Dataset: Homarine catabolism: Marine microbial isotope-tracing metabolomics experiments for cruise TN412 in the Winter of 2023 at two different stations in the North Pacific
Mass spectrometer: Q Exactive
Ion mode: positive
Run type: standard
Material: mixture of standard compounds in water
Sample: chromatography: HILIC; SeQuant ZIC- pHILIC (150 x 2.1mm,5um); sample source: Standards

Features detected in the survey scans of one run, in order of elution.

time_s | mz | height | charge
714 | 242.051 | 2.3e4 | -
714 | 101.028 | 2.1e4 | -
715 | 352.980 | 3.9e4 | -
715 | 169.122 | 3.1e4 | -
715 | 108.081 | 2.9e4 | -
715 | 122.070 | 2.9e4 | -
715 | 383.400 | 2.5e4 | -
717 | 319.114 | 2.7e4 | -
717 | 283.077 | 2.4e4 | -
718 | 279.001 | 3.7e4 | -
718 | 112.025 | 2.0e4 | -
719 | 260.062 | 7.8e4 | -
719 | 219.048 | 4.6e4 | -
719 | 102.128 | 3.9e4 | -
719 | 218.003 | 3.3e4 | -
720 | 295.059 | 7.5e4 | -
720 | 196.961 | 2.6e4 | -
720 | 222.112 | 2.1e4 | -
720 | 154.948 | 2.0e4 | -
722 | 239.985 | 7.9e4 | -
722 | 406.031 | 3.0e4 | -
722 | 261.006 | 2.5e4 | -
722 | 543.941 | 2.3e4 | -
723 | 340.348 | 2.5e4 | -
723 | 267.976 | 2.3e4 | -
724 | 414.981 | 5.6e4 | -
724 | 60.058 | 4.3e4 | -
724 | 415.982 | 3.0e4 | -
724 | 499.952 | 2.8e4 | -
724 | 307.956 | 2.4e4 | -
724 | 85.077 | 2.4e4 | -
724 | 370.991 | 2.4e4 | -
725 | 95.050 | 1.0e5 | -
725 | 216.095 | 4.6e4 | -
725 | 498.950 | 3.9e4 | -
725 | 171.138 | 2.8e4 | -
725 | 649.884 | 2.6e4 | -
725 | 243.016 | 2.4e4 | -
725 | 155.107 | 2.3e4 | -
725 | 648.886 | 2.1e4 | -
725 | 137.082 | 2.1e4 | -
726 | 94.546 | 9.3e4 | -
727 | 396.970 | 5.8e4 | 1
727 | 80.980 | 2.2e4 | -
727 | 438.998 | 2.1e4 | -
727 | 69.045 | 2.0e4 | -
728 | 176.025 | 2.8e4 | -
728 | 151.097 | 2.6e4 | -
728 | 454.961 | 2.3e4 | -
729 | 170.027 | 3.0e4 | -
729 | 134.999 | 2.4e4 | -
729 | 256.166 | 2.3e4 | -
729 | 157.028 | 2.1e4 | -
730 | 95.050 | 9.5e4 | -
730 | 386.032 | 4.1e4 | -
731 | 363.536 | 8.1e4 | -
731 | 343.547 | 4.9e4 | -
731 | 151.112 | 2.6e4 | -
731 | 490.015 | 2.5e4 | -
732 | 83.018 | 4.3e4 | -
732 | 564.037 | 4.1e4 | -
732 | 364.060 | 3.1e4 | -
732 | 290.269 | 2.6e4 | -
732 | 343.296 | 2.1e4 | -
733 | 385.531 | 8.8e4 | -
733 | 542.068 | 7.4e4 | -
733 | 171.061 | 6.3e4 | -
733 | 252.068 | 5.6e4 | -
733 | 102.034 | 3.4e4 | -
733 | 688.086 | 3.2e4 | -
733 | 313.176 | 3.1e4 | -
733 | 165.064 | 3.0e4 | -
733 | 143.107 | 2.3e4 | -
733 | 257.267 | 2.2e4 | -
733 | 224.037 | 2.2e4 | -
733 | 97.076 | 2.1e4 | -
733 | 320.109 | 2.0e4 | -
734 | 136.062 | 8.1e4 | -
734 | 270.148 | 3.9e4 | -
734 | 770.055 | 3.7e4 | -
734 | 448.030 | 3.4e4 | -
734 | 364.038 | 3.0e4 | -
735 | 386.531 | 4.5e4 | -
735 | 383.400 | 3.1e4 | -
735 | 428.037 | 3.0e4 | -
735 | 131.118 | 2.3e4 | -
735 | 427.517 | 2.2e4 | -
735 | 222.112 | 2.2e4 | -
736 | 60.058 | 4.9e4 | -
736 | 364.536 | 2.8e4 | -
736 | 257.153 | 2.7e4 | -
736 | 101.060 | 2.5e4 | -
737 | 95.050 | 1.0e5 | -
737 | 68.050 | 9.7e4 | -
737 | 252.083 | 4.5e4 | -
737 | 233.038 | 3.3e4 | -
738 | 167.067 | 6.4e4 | -
738 | 165.051 | 6.2e4 | -
738 | 82.066 | 5.0e4 | -
738 | 79.042 | 3.0e4 | -
